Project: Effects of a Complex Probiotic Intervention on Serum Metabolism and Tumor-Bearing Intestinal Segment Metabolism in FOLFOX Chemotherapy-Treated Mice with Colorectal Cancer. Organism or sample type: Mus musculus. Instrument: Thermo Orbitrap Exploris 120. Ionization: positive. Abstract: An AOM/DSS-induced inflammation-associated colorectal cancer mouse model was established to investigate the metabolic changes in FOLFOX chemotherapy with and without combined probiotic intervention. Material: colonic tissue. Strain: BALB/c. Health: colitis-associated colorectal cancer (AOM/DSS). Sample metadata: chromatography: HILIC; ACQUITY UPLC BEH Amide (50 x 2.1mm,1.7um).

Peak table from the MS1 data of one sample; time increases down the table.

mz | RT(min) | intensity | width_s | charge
733.996 | 1.37 | 5.1e5 | 3 | -
735.993 | 1.37 | 4.8e5 | 3 | -
484.436 | 1.37 | 4.6e5 | 5 | -
741.099 | 1.37 | 4.3e5 | 3 | -
137.087 | 1.37 | 4.2e5 | 8 | -
739.101 | 1.37 | 4.1e5 | 3 | -
743.095 | 1.37 | 3.6e5 | 3 | -
137.078 | 1.37 | 2.9e5 | 13 | -
737.990 | 1.37 | 2.7e5 | 3 | -
120.055 | 1.38 | 3.1e6 | 20 | -
482.421 | 1.38 | 3.0e6 | 6 | 1
240.232 | 1.38 | 1.6e6 | 6 | 1
258.145 | 1.38 | 1.5e6 | 6 | 1
504.404 | 1.38 | 1.4e6 | 5 | 1
530.287 | 1.38 | 1.0e6 | 7 | 1
506.420 | 1.38 | 7.1e5 | 5 | 1
248.124 | 1.38 | 5.4e5 | 7 | -
341.243 | 1.38 | 5.0e5 | 5 | -
510.355 | 1.38 | 4.3e5 | 7 | 1
554.288 | 1.38 | 4.0e5 | 6 | -
652.337 | 1.38 | 3.9e5 | 3 | -
156.984 | 1.38 | 3.3e5 | 6 | -
508.339 | 1.38 | 3.0e5 | 6 | -
502.389 | 1.38 | 2.7e5 | 7 | -
480.405 | 1.39 | 2.4e6 | 7 | 1
533.325 | 1.39 | 1.2e6 | 3 | 1
70.029 | 1.39 | 5.1e5 | 22 | -
552.366 | 1.39 | 4.6e5 | 7 | -
87.055 | 1.39 | 3.7e5 | 19 | -
478.389 | 1.41 | 1.4e6 | 9 | 1
162.066 | 1.41 | 6.7e5 | 18 | -
291.049 | 1.41 | 5.8e5 | 6 | -
130.159 | 1.41 | 4.6e5 | 22 | -
170.092 | 1.41 | 3.6e5 | 12 | -
127.073 | 1.41 | 3.2e5 | 5 | -
253.093 | 1.41 | 2.8e5 | 5 | -
111.055 | 1.42 | 3.1e6 | 18 | -
226.082 | 1.42 | 2.1e6 | 7 | 1
137.053 | 1.42 | 1.9e6 | 6 | -
472.342 | 1.42 | 1.6e6 | 8 | 1
440.373 | 1.42 | 1.3e6 | 11 | 1
774.542 | 1.42 | 8.6e5 | 19 | -
820.525 | 1.42 | 5.6e5 | 13 | 1
362.121 | 1.42 | 4.5e5 | 5 | -
563.266 | 1.42 | 4.3e5 | 7 | 1
796.525 | 1.42 | 4.3e5 | 15 | 1
848.557 | 1.42 | 4.1e5 | 13 | 1
125.071 | 1.42 | 3.6e5 | 21 | -
727.543 | 1.42 | 3.5e5 | 12 | -
110.071 | 1.42 | 3.4e5 | 25 | -
231.076 | 1.42 | 2.9e5 | 5 | -
162.058 | 1.43 | 3.8e5 | 4 | -
257.124 | 1.43 | 3.3e5 | 7 | -
289.139 | 1.43 | 2.9e5 | 9 | -
750.543 | 1.44 | 2.6e6 | 20 | 1
353.232 | 1.45 | 3.2e6 | 8 | 1
83.060 | 1.45 | 2.3e6 | 23 | -
416.300 | 1.45 | 1.3e6 | 7 | 1
442.389 | 1.45 | 1.1e6 | 9 | 1
780.552 | 1.45 | 9.9e5 | 12 | 1
409.198 | 1.45 | 9.8e5 | 7 | 1
334.100 | 1.45 | 8.7e5 | 3 | -
474.358 | 1.45 | 6.7e5 | 9 | 1
393.224 | 1.45 | 6.2e5 | 8 | 1
297.127 | 1.45 | 4.8e5 | 7 | -
765.526 | 1.45 | 4.0e5 | 17 | -
156.040 | 1.45 | 3.5e5 | 3 | -
622.407 | 1.45 | 3.2e5 | 13 | -
508.303 | 1.45 | 2.9e5 | 7 | -
748.527 | 1.46 | 1.9e6 | 20 | 1
740.523 | 1.46 | 1.1e6 | 23 | -
482.324 | 1.46 | 1.0e6 | 6 | 1
766.536 | 1.46 | 8.5e5 | 18 | -
719.577 | 1.46 | 6.7e5 | 17 | -
804.551 | 1.46 | 5.6e5 | 11 | 1
438.358 | 1.46 | 4.6e5 | 9 | -
74.060 | 1.46 | 4.4e5 | 30 | -
833.587 | 1.46 | 3.7e5 | 11 | -
772.580 | 1.46 | 3.7e5 | 18 | -
289.150 | 1.46 | 3.4e5 | 5 | -
149.071 | 1.46 | 3.1e5 | 20 | -
730.574 | 1.46 | 2.9e5 | 12 | -
269.095 | 1.46 | 2.7e5 | 8 | -
756.552 | 1.47 | 1.3e6 | 18 | -
753.561 | 1.47 | 1.2e6 | 15 | 1
264.053 | 1.47 | 9.0e5 | 6 | -
792.552 | 1.47 | 8.7e5 | 20 | 1
317.189 | 1.47 | 8.5e5 | 4 | -
776.558 | 1.47 | 8.0e5 | 17 | 1
772.525 | 1.47 | 7.1e5 | 18 | 1
790.538 | 1.47 | 4.0e5 | 18 | 1
775.545 | 1.47 | 3.8e5 | 20 | -
700.527 | 1.47 | 3.5e5 | 18 | 1
463.282 | 1.47 | 3.4e5 | 18 | -
190.050 | 1.47 | 3.1e5 | 3 | -
822.538 | 1.47 | 2.7e5 | 13 | -
738.543 | 1.47 | 2.7e5 | 18 | -
708.545 | 1.47 | 2.6e5 | 20 | -
269.009 | 1.47 | 2.6e5 | 4 | -
540.447 | 1.47 | 2.6e5 | 63 | -
381.224 | 1.48 | 1.1e6 | 5 | -
798.540 | 1.48 | 7.9e5 | 17 | 1
728.559 | 1.48 | 6.7e5 | 15 | 1
470.326 | 1.48 | 6.6e5 | 10 | 1
747.571 | 1.48 | 6.3e5 | 19 | -
99.055 | 1.48 | 4.3e5 | 21 | -
703.546 | 1.48 | 3.3e5 | 8 | -
772.622 | 1.48 | 3.2e5 | 20 | -
746.513 | 1.48 | 3.0e5 | 18 | -
824.555 | 1.48 | 3.0e5 | 13 | 1
306.965 | 1.48 | 2.8e5 | 5 | -
747.609 | 1.49 | 1.6e6 | 21 | 1
764.522 | 1.49 | 8.3e5 | 18 | -
796.582 | 1.49 | 6.7e5 | 22 | -
790.621 | 1.49 | 4.8e5 | 24 | -
716.522 | 1.49 | 4.2e5 | 24 | -
754.535 | 1.49 | 4.1e5 | 13 | 1
719.541 | 1.49 | 4.0e5 | 18 | -
770.510 | 1.49 | 3.8e5 | 13 | 1
97.040 | 1.49 | 3.1e5 | 21 | -
768.553 | 1.50 | 3.7e6 | 20 | -
538.350 | 1.50 | 9.3e5 | 11 | 1
778.573 | 1.50 | 5.1e5 | 22 | 1
494.361 | 1.50 | 4.5e5 | 7 | -
86.096 | 1.50 | 3.9e5 | 11 | -
392.217 | 1.50 | 3.4e5 | 6 | -
105.066 | 1.50 | 2.7e5 | 5 | -
746.567 | 1.52 | 1.3e6 | 22 | -
164.057 | 1.52 | 1.0e6 | 9 | -
748.579 | 1.52 | 3.3e5 | 22 | -
706.539 | 1.53 | 2.0e6 | 22 | 1
446.326 | 1.53 | 1.1e6 | 9 | 1
757.556 | 1.53 | 6.5e5 | 21 | -
140.118 | 1.53 | 4.3e5 | 21 | -
428.412 | 1.53 | 3.8e5 | 9 | -
752.558 | 1.54 | 2.5e6 | 20 | -
412.342 | 1.54 | 1.5e6 | 9 | 1
702.542 | 1.54 | 1.3e6 | 15 | -
271.092 | 1.54 | 9.1e5 | 5 | -
468.344 | 1.54 | 5.3e5 | 4 | -
745.557 | 1.54 | 5.2e5 | 18 | -
126.066 | 1.54 | 5.0e5 | 7 | -
90.055 | 1.54 | 4.0e5 | 20 | -
737.579 | 1.54 | 3.4e5 | 21 | -
755.576 | 1.54 | 3.2e5 | 15 | -
840.642 | 1.54 | 2.8e5 | 18 | -
155.054 | 1.55 | 3.2e6 | 5 | -
265.154 | 1.55 | 2.2e6 | 5 | 1
136.062 | 1.55 | 2.0e6 | 18 | -
90.186 | 1.55 | 1.4e6 | 4 | -
171.028 | 1.55 | 1.3e6 | 5 | -
720.552 | 1.55 | 1.3e6 | 22 | 1
718.537 | 1.55 | 9.3e5 | 19 | -
90.066 | 1.55 | 9.1e5 | 5 | -
763.600 | 1.55 | 8.0e5 | 23 | -
163.050 | 1.55 | 5.1e5 | 22 | -
376.189 | 1.55 | 5.1e5 | 4 | -
421.247 | 1.55 | 4.7e5 | 5 | -
88.076 | 1.55 | 3.5e5 | 28 | -
805.622 | 1.55 | 3.3e5 | 13 | -
400.277 | 1.55 | 3.3e5 | 7 | -
808.639 | 1.56 | 5.8e5 | 9 | -
123.988 | 1.56 | 4.7e5 | 4 | -
263.142 | 1.57 | 2.3e6 | 7 | 1
216.098 | 1.57 | 5.3e5 | 5 | -
143.995 | 1.57 | 4.7e5 | 4 | -
122.081 | 1.57 | 4.5e5 | 19 | -
235.111 | 1.57 | 3.0e5 | 5 | -
478.330 | 1.57 | 2.6e5 | 9 | -
336.101 | 1.58 | 1.7e6 | 3 | 1
744.552 | 1.58 | 1.2e6 | 20 | -
422.326 | 1.58 | 1.1e6 | 8 | 1
594.376 | 1.58 | 4.1e5 | 12 | -
186.112 | 1.58 | 3.5e5 | 7 | -
100.086 | 1.58 | 2.6e5 | 8 | -
90.410 | 1.59 | 1.8e6 | 9 | -
835.665 | 1.59 | 1.6e6 | 10 | 1
196.083 | 1.59 | 6.2e5 | 5 | -
97.076 | 1.59 | 5.2e5 | 23 | -
244.191 | 1.59 | 5.1e5 | 5 | -
318.181 | 1.59 | 4.3e5 | 6 | -
780.591 | 1.59 | 4.0e5 | 18 | -
85.029 | 1.59 | 3.7e5 | 9 | -
825.682 | 1.59 | 2.7e5 | 5 | -
225.090 | 1.60 | 2.2e6 | 4 | -
833.650 | 1.60 | 1.6e6 | 9 | 1
807.636 | 1.60 | 1.0e6 | 8 | -
90.521 | 1.60 | 9.0e5 | 9 | -
182.048 | 1.60 | 7.2e5 | 5 | -
350.087 | 1.60 | 4.4e5 | 4 | -
90.186 | 1.61 | 2.3e6 | 6 | -
180.088 | 1.61 | 2.3e6 | 5 | 1
849.624 | 1.61 | 1.2e6 | 8 | 1
851.638 | 1.61 | 1.2e6 | 9 | 1
78.175 | 1.61 | 1.2e6 | 3 | -
90.297 | 1.61 | 1.1e6 | 8 | -
384.310 | 1.61 | 5.2e5 | 7 | 1
452.314 | 1.61 | 3.5e5 | 7 | -
334.112 | 1.61 | 2.8e5 | 4 | -
799.669 | 1.63 | 2.2e6 | 9 | 1
81.290 | 1.63 | 1.4e6 | 3 | -
464.386 | 1.63 | 1.3e6 | 6 | 1
81.066 | 1.63 | 7.7e5 | 3 | -
394.295 | 1.63 | 6.8e5 | 7 | 1
78.511 | 1.63 | 6.5e5 | 5 | -
797.657 | 1.63 | 6.2e5 | 7 | 1
118.032 | 1.63 | 5.0e5 | 29 | -
303.173 | 1.63 | 4.5e5 | 5 | -
87.295 | 1.63 | 3.6e5 | 7 | -
227.114 | 1.63 | 2.9e5 | 4 | -
89.962 | 1.63 | 2.8e5 | 8 | -
590.454 | 1.63 | 2.7e5 | 7 | -
831.635 | 1.63 | 2.7e5 | 7 | 1
88.112 | 1.64 | 3.5e6 | 30 | -
707.594 | 1.64 | 3.5e6 | 12 | 1
112.050 | 1.64 | 3.0e6 | 4 | -
140.002 | 1.64 | 2.4e6 | 24 | -
396.311 | 1.64 | 1.2e6 | 7 | 1
781.624 | 1.64 | 1.1e6 | 7 | 1
797.585 | 1.64 | 5.2e5 | 22 | -
293.059 | 1.64 | 5.0e5 | 15 | -
335.127 | 1.64 | 4.6e5 | 4 | -
416.300 | 1.64 | 4.6e5 | 5 | -
226.089 | 1.64 | 3.3e5 | 4 | -
335.221 | 1.64 | 3.2e5 | 9 | -
380.185 | 1.64 | 3.0e5 | 3 | -
129.102 | 1.64 | 2.9e5 | 22 | -
108.055 | 1.65 | 1.3e6 | 29 | -
81.619 | 1.65 | 5.3e5 | 22 | -
773.655 | 1.65 | 5.0e5 | 8 | -
771.641 | 1.65 | 4.8e5 | 7 | -
336.070 | 1.65 | 4.2e5 | 3 | -
779.608 | 1.65 | 3.9e5 | 7 | -
795.572 | 1.65 | 3.1e5 | 9 | -
580.360 | 1.65 | 3.1e5 | 9 | -
118.086 | 1.65 | 3.0e5 | 27 | -
320.096 | 1.65 | 2.7e5 | 5 | -
187.053 | 1.65 | 2.7e5 | 3 | -
84.181 | 1.66 | 5.6e5 | 7 | -
678.558 | 1.66 | 4.0e5 | 10 | -
84.405 | 1.66 | 3.7e5 | 7 | -
418.316 | 1.66 | 2.8e5 | 4 | -
769.557 | 1.67 | 2.2e6 | 22 | 1
392.279 | 1.67 | 2.0e6 | 7 | 1
77.951 | 1.67 | 2.0e6 | 3 | -
745.624 | 1.67 | 1.6e6 | 7 | -
720.590 | 1.67 | 1.2e6 | 22 | -
743.607 | 1.67 | 9.2e5 | 7 | -
132.102 | 1.67 | 9.1e5 | 9 | -
358.295 | 1.67 | 7.7e5 | 7 | -
259.103 | 1.67 | 6.6e5 | 5 | -
755.607 | 1.67 | 5.5e5 | 5 | 1
415.291 | 1.67 | 2.7e5 | 3 | -
699.540 | 1.67 | 2.6e5 | 8 | -
370.295 | 1.68 | 2.9e6 | 7 | 1
183.061 | 1.68 | 9.3e5 | 24 | -
115.086 | 1.68 | 9.3e5 | 8 | -
167.048 | 1.68 | 9.1e5 | 20 | -
205.061 | 1.68 | 8.9e5 | 13 | -
562.422 | 1.68 | 8.5e5 | 7 | 1
142.035 | 1.68 | 8.4e5 | 18 | -
548.407 | 1.68 | 8.3e5 | 5 | 1
767.542 | 1.68 | 7.4e5 | 7 | -
436.355 | 1.68 | 6.2e5 | 6 | 1
814.633 | 1.68 | 3.0e5 | 7 | -
185.076 | 1.68 | 2.8e5 | 6 | -
737.063 | 1.68 | 2.7e5 | 5 | -
762.642 | 1.68 | 2.6e5 | 10 | -
81.290 | 1.69 | 3.3e6 | 6 | -
81.066 | 1.69 | 1.7e6 | 5 | -
753.592 | 1.69 | 1.4e6 | 7 | 1
81.402 | 1.69 | 1.4e6 | 7 | -
81.178 | 1.69 | 7.0e5 | 6 | -
379.295 | 1.69 | 6.9e5 | 3 | -
751.574 | 1.69 | 5.4e5 | 6 | -
329.316 | 1.69 | 4.9e5 | 5 | -
78.399 | 1.70 | 3.4e6 | 10 | -
181.028 | 1.70 | 2.8e6 | 24 | -
368.279 | 1.70 | 8.7e5 | 9 | 1
329.149 | 1.70 | 7.8e5 | 5 | -
716.062 | 1.70 | 6.3e5 | 5 | 2
158.012 | 1.70 | 6.2e5 | 22 | -
200.996 | 1.70 | 5.0e5 | 22 | -
82.393 | 1.70 | 4.9e5 | 6 | -
713.555 | 1.70 | 4.5e5 | 3 | -
1080.364 | 1.70 | 3.5e5 | 5 | -
599.390 | 1.70 | 3.4e5 | 5 | -
81.513 | 1.70 | 3.3e5 | 5 | -
79.733 | 1.70 | 3.3e5 | 6 | -
526.431 | 1.70 | 3.2e5 | 25 | -
98.975 | 1.70 | 3.2e5 | 12 | -
522.392 | 1.70 | 3.1e5 | 4 | -
534.392 | 1.71 | 1.8e6 | 5 | 1
714.561 | 1.71 | 1.8e6 | 5 | 2
715.573 | 1.71 | 1.7e6 | 6 | 1
722.546 | 1.71 | 1.5e6 | 4 | 2
596.372 | 1.71 | 7.6e5 | 5 | -
80.618 | 1.71 | 7.5e5 | 6 | -
391.777 | 1.71 | 5.1e5 | 5 | -
383.789 | 1.71 | 4.8e5 | 7 | 2
1074.337 | 1.71 | 4.7e5 | 3 | 2
801.543 | 1.71 | 4.5e5 | 6 | -
176.146 | 1.71 | 3.6e5 | 6 | -
356.279 | 1.71 | 3.5e5 | 5 | -
1077.343 | 1.71 | 3.0e5 | 3 | -
89.115 | 1.71 | 2.8e5 | 10 | -
80.729 | 1.71 | 2.7e5 | 5 | -
126.102 | 1.71 | 2.7e5 | 22 | -
1085.331 | 1.71 | 2.6e5 | 3 | -
78.398 | 1.72 | 4.1e6 | 5 | -
77.951 | 1.72 | 3.4e6 | 5 | -
520.376 | 1.72 | 3.2e6 | 5 | 1
723.545 | 1.72 | 1.8e6 | 5 | -
532.375 | 1.72 | 1.2e6 | 6 | 1
739.513 | 1.72 | 9.5e5 | 6 | -
1065.849 | 1.72 | 8.4e5 | 5 | 2
583.300 | 1.72 | 7.5e5 | 5 | -
175.896 | 1.72 | 7.1e5 | 7 | -
152.056 | 1.72 | 6.3e5 | 4 | -
526.329 | 1.72 | 3.9e5 | 5 | -
176.018 | 1.72 | 3.8e5 | 5 | -
727.516 | 1.72 | 2.8e5 | 3 | -
584.473 | 1.72 | 2.6e5 | 11 | -
704.512 | 1.74 | 3.3e6 | 4 | -
264.107 | 1.74 | 2.3e6 | 12 | 1
530.359 | 1.74 | 1.2e6 | 6 | 1
76.618 | 1.74 | 1.0e6 | 6 | -
590.319 | 1.74 | 8.5e5 | 5 | -
410.290 | 1.74 | 3.9e5 | 3 | -
371.264 | 1.74 | 3.5e5 | 7 | -
183.068 | 1.74 | 3.0e5 | 6 | -
87.044 | 1.75 | 2.9e6 | 4 | -
1182.909 | 1.75 | 1.8e6 | 3 | 1
518.360 | 1.75 | 8.6e5 | 5 | -
148.042 | 1.75 | 5.6e5 | 5 | -
76.730 | 1.75 | 4.1e5 | 6 | -
514.328 | 1.75 | 3.4e5 | 3 | -
366.263 | 1.75 | 3.2e5 | 5 | -
516.341 | 1.75 | 2.7e5 | 6 | -
344.279 | 1.76 | 2.6e6 | 5 | 1
566.322 | 1.76 | 2.1e6 | 5 | 1
528.341 | 1.76 | 1.8e6 | 5 | 1
582.294 | 1.76 | 1.8e6 | 5 | -
1049.693 | 1.76 | 1.2e6 | 4 | 1
148.075 | 1.76 | 1.1e6 | 4 | -
199.001 | 1.76 | 1.1e6 | 23 | -
1166.881 | 1.76 | 1.0e6 | 5 | 1
75.061 | 1.76 | 1.0e6 | 6 | -
1168.894 | 1.76 | 9.1e5 | 3 | -
606.293 | 1.76 | 8.0e5 | 5 | 1
634.480 | 1.76 | 7.1e5 | 7 | 1
147.091 | 1.76 | 6.5e5 | 3 | -
687.542 | 1.76 | 6.3e5 | 6 | -
199.999 | 1.76 | 5.4e5 | 18 | -
1089.685 | 1.76 | 5.1e5 | 3 | -
1087.668 | 1.76 | 5.0e5 | 4 | -
201.087 | 1.76 | 4.1e5 | 5 | -
924.560 | 1.76 | 4.1e5 | 3 | -
622.481 | 1.76 | 4.0e5 | 3 | -
178.134 | 1.77 | 3.7e6 | 4 | 1
1023.677 | 1.77 | 2.6e6 | 4 | 1
985.701 | 1.77 | 2.4e6 | 3 | 1
1007.644 | 1.77 | 1.8e6 | 3 | 1
1047.676 | 1.77 | 1.1e6 | 3 | 1
620.463 | 1.77 | 8.5e5 | 5 | 1
971.682 | 1.77 | 8.3e5 | 5 | -
1065.685 | 1.77 | 7.2e5 | 4 | -
337.237 | 1.77 | 6.5e5 | 11 | -
630.448 | 1.77 | 5.6e5 | 7 | -
165.066 | 1.77 | 4.2e5 | 7 | -
955.649 | 1.77 | 3.7e5 | 4 | -
530.324 | 1.78 | 2.7e6 | 5 | 1
528.308 | 1.78 | 2.0e6 | 5 | 1
1009.657 | 1.78 | 1.4e6 | 3 | 1
673.529 | 1.78 | 1.1e6 | 6 | 1
969.664 | 1.78 | 1.1e6 | 3 | 1
661.527 | 1.78 | 7.0e5 | 5 | 1
632.467 | 1.78 | 6.8e5 | 6 | -
342.264 | 1.78 | 6.6e5 | 5 | -
124.024 | 1.78 | 6.2e5 | 24 | -
120.086 | 1.78 | 4.3e5 | 3 | -
510.296 | 1.78 | 3.9e5 | 4 | -
584.310 | 1.78 | 3.8e5 | 4 | -
518.300 | 1.79 | 4.0e6 | 5 | 1
502.269 | 1.79 | 4.0e6 | 5 | 1
542.323 | 1.79 | 3.5e6 | 4 | 1
1001.691 | 1.79 | 3.3e6 | 4 | 1
831.693 | 1.79 | 2.2e6 | 5 | 1
902.572 | 1.79 | 2.0e6 | 3 | 1
887.562 | 1.79 | 1.1e6 | 3 | 1
626.419 | 1.79 | 9.7e5 | 3 | -
481.302 | 1.79 | 9.2e5 | 3 | -
628.434 | 1.79 | 7.6e5 | 5 | 1
989.598 | 1.79 | 6.9e5 | 3 | -
1059.769 | 1.79 | 6.1e5 | 3 | -
909.544 | 1.79 | 4.9e5 | 5 | -
975.676 | 1.80 | 2.8e6 | 5 | 1
999.676 | 1.80 | 1.9e6 | 3 | 1
627.534 | 1.80 | 1.7e6 | 4 | 1
301.284 | 1.80 | 1.7e6 | 5 | -
